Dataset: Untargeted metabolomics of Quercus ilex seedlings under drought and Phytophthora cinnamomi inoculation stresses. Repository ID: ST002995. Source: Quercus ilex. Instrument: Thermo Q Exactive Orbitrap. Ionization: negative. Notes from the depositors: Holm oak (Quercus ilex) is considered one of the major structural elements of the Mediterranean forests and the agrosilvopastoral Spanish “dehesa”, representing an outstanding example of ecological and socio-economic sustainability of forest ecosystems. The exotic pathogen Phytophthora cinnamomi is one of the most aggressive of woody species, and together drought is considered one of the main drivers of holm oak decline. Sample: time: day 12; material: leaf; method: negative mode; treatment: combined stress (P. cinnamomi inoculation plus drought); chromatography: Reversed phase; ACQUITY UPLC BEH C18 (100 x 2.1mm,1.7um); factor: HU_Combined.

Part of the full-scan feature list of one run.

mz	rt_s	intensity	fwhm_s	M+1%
521.2028	291	4.6e6	3	31
351.1295	291	3.6e6	3	17
241.0717	291	1.2e6	3	-
451.0882	291	9.3e5	4	27
279.1084	291	8.0e5	3	-
189.0768	291	3.7e6	3	9
543.1929	291	3.5e6	3	23
449.1068	291	2.0e6	3	18
567.2083	291	1.8e6	3	33
387.1063	291	1.3e6	3	19
583.2037	291	1.1e6	3	27
491.1772	292	1.5e6	3	25
172.0979	292	1.0e6	3	-
509.1508	292	9.0e5	3	28
531.1926	292	7.9e5	3	24
425.1432	292	7.4e5	3	17
468.0439	292	8.6e5	2	47
571.2032	292	2.3e6	3	32
677.0597	292	1.9e6	3	74
409.1503	292	8.4e5	4	-
287.0561	293	2.3e6	3	16
575.1746	293	9.0e5	4	25
110.9758	293	1.7e6	2	-
391.1610	293	2.2e6	6	19
591.1904	293	1.2e6	3	28
471.1720	293	9.8e5	3	27
675.2088	293	9.1e5	3	34
545.2087	294	1.9e6	4	24
659.1984	294	1.6e6	3	39
539.1768	295	2.7e6	6	-
248.9603	295	5.3e6	8	6
427.1820	295	7.2e5	3	18
587.1979	295	3.2e6	3	28
389.1453	295	2.9e6	3	19
112.9819	295	2.7e6	6	-
639.1699	295	1.1e6	2	30
199.0587	296	4.7e6	3	8
110.9758	296	1.8e6	2	-
229.0481	296	1.2e6	3	-
251.0301	296	1.2e6	3	-
501.1823	296	1.1e6	3	21
609.1805	296	8.9e5	3	29
403.1608	296	7.5e5	3	20
405.1301	296	1.6e6	3	25
557.1483	296	7.7e5	3	34
259.1186	296	1.3e6	3	15
759.2294	296	8.9e5	4	39
443.1557	297	4.3e6	3	21
527.1979	297	2.7e6	2	22
360.1088	297	1.0e6	3	20
377.1815	297	3.5e6	3	18
110.9757	297	1.8e6	3	-
444.1301	297	7.4e5	3	34
351.1295	297	1.3e6	3	18
285.1341	297	9.6e5	3	16
375.1658	298	2.0e6	3	22
355.0546	298	1.7e6	3	15
563.2343	298	1.5e6	3	27
385.0441	298	1.0e6	3	15
540.1802	298	7.6e5	5	-
451.2185	298	3.8e6	3	23
525.1611	298	1.5e6	3	28
305.1604	298	1.2e6	3	16
673.2615	298	9.6e5	2	38
501.1995	298	9.1e5	3	25
271.1187	298	8.2e5	3	-
561.1793	298	8.1e5	3	22
523.1454	298	1.2e6	3	27
357.1188	298	1.1e6	3	29
545.1642	298	7.3e5	3	27
313.0564	299	6.4e6	3	13
197.0454	299	1.9e6	3	-
629.0782	299	1.2e6	3	35
689.2119	299	8.0e5	2	35
631.0939	299	7.1e6	3	32
927.1111	299	3.0e6	3	47
441.0826	299	2.6e6	3	28
297.0978	299	1.1e6	3	16
407.1095	300	2.1e6	3	19
531.0390	300	1.8e6	3	27
201.1132	300	6.8e6	3	11
261.1342	300	6.1e6	2	12
517.2649	300	3.3e6	2	27
391.1034	300	3.1e6	3	21
305.1241	300	1.1e6	3	-
557.2238	300	8.3e5	3	28
100.9335	300	4.4e6	26	-
551.1977	300	2.0e6	3	28
551.1511	300	1.8e6	3	23
485.1877	300	1.7e6	2	22
471.1717	300	1.6e6	3	25
517.1379	300	1.5e6	3	31
497.1698	300	1.3e6	4	20
181.0506	300	9.8e5	3	-
587.3071	300	8.3e5	2	31
281.1394	301	3.2e6	3	16
448.1822	301	2.8e6	3	20
503.1226	301	2.6e6	3	35
110.9757	301	2.3e6	7	-
817.3863	301	1.3e6	2	46
91.0036	301	6.1e6	7	-
215.0925	301	9.9e5	3	-
530.1087	301	7.9e5	3	35
112.9888	301	1.9e6	10	-
537.2185	301	1.5e6	3	26
439.1458	301	9.6e5	3	32
289.1657	302	7.1e6	3	16
451.1244	302	4.2e6	2	22
481.1716	302	3.3e6	3	26
495.1508	302	2.2e6	3	24
529.2136	302	1.4e6	2	24
537.1736	302	1.0e6	4	39
553.1566	302	9.7e5	3	24
279.1367	302	9.0e5	3	-
565.1173	302	8.0e5	3	28
287.1500	302	4.3e6	2	13
112.9816	302	2.8e6	8	-
443.1558	302	1.7e6	3	-
569.1875	302	9.8e5	6	-
355.1372	302	9.1e5	3	19
405.1302	302	4.3e6	3	22
112.9822	302	2.7e6	2	-
523.1818	302	2.5e6	3	23
407.0620	302	2.2e6	3	18
615.2292	302	1.3e6	3	37
539.1766	303	3.0e6	5	26
239.0924	303	6.9e6	3	13
175.0974	303	1.4e6	3	-
361.1404	303	1.3e6	3	21
257.1031	303	1.1e6	2	14
507.1868	303	9.5e5	2	28
434.1067	303	7.7e5	2	20
119.0501	303	5.9e6	3	7
391.1609	303	5.3e6	3	21
553.1925	303	1.9e6	3	26
305.0302	303	1.0e6	3	21
197.0454	304	1.2e6	3	-
477.0594	304	8.3e5	3	26
447.1507	304	7.7e5	5	20
613.1925	304	5.0e6	2	33
583.1852	304	3.7e6	3	26
567.1694	304	2.6e6	3	22
507.2079	304	1.6e6	3	28
311.0384	304	1.4e6	3	-
469.1926	304	1.4e6	3	28
505.1697	304	1.0e6	3	21
734.1230	304	9.3e5	3	86
539.0595	304	8.9e5	3	30
555.0753	304	2.6e6	3	27
339.1294	304	9.8e5	3	17
435.2235	304	3.6e6	3	26
571.2028	304	1.4e6	3	25
525.2186	305	6.2e6	3	28
100.9335	305	4.6e6	4	-
427.1819	305	4.4e6	3	22
385.1139	305	2.7e6	3	19
525.1974	305	1.7e6	3	26
593.2062	305	1.0e6	3	21
379.1145	305	1.2e6	3	17
687.2501	305	9.7e5	3	37
511.1431	305	8.8e5	3	26
541.1331	305	8.5e5	2	26
491.0572	305	7.9e5	3	21
485.0913	305	7.8e5	2	24
439.0857	306	4.0e6	3	20
469.0752	306	3.0e6	3	18
161.0243	306	2.2e6	3	7
215.0925	306	1.0e6	3	11
465.1976	306	1.8e6	3	26
553.2135	306	1.5e6	3	25
429.0826	306	1.1e6	3	25
285.1343	306	8.4e5	3	15
100.9335	306	4.8e6	2	-
537.2187	307	1.6e6	4	23
757.2925	307	1.3e6	2	43
421.1633	307	5.3e6	3	20
448.1822	307	1.5e6	3	25
601.2136	307	1.4e6	3	28
199.0975	307	1.3e6	3	14
517.1378	307	1.1e6	3	37
555.2075	307	9.8e5	3	27
385.1864	307	9.5e5	2	21
677.0594	307	7.6e5	3	63
591.1507	307	6.3e6	3	33
91.0036	307	5.5e6	1	-
501.1972	307	3.5e6	3	25
551.1513	307	9.1e5	3	21
389.1451	308	2.8e6	3	20
451.2185	308	2.7e6	5	21
457.1328	308	8.8e5	3	22
485.1890	308	1.7e6	2	20
112.9816	308	2.5e6	7	-
451.1033	308	1.2e6	3	27
112.9820	309	2.8e6	7	-
493.1350	309	1.6e6	5	31
293.1007	309	1.5e6	3	15
557.2237	309	1.3e6	3	31
603.2293	309	1.2e6	3	41
323.0899	309	8.3e5	3	-
479.1195	309	7.9e5	3	21
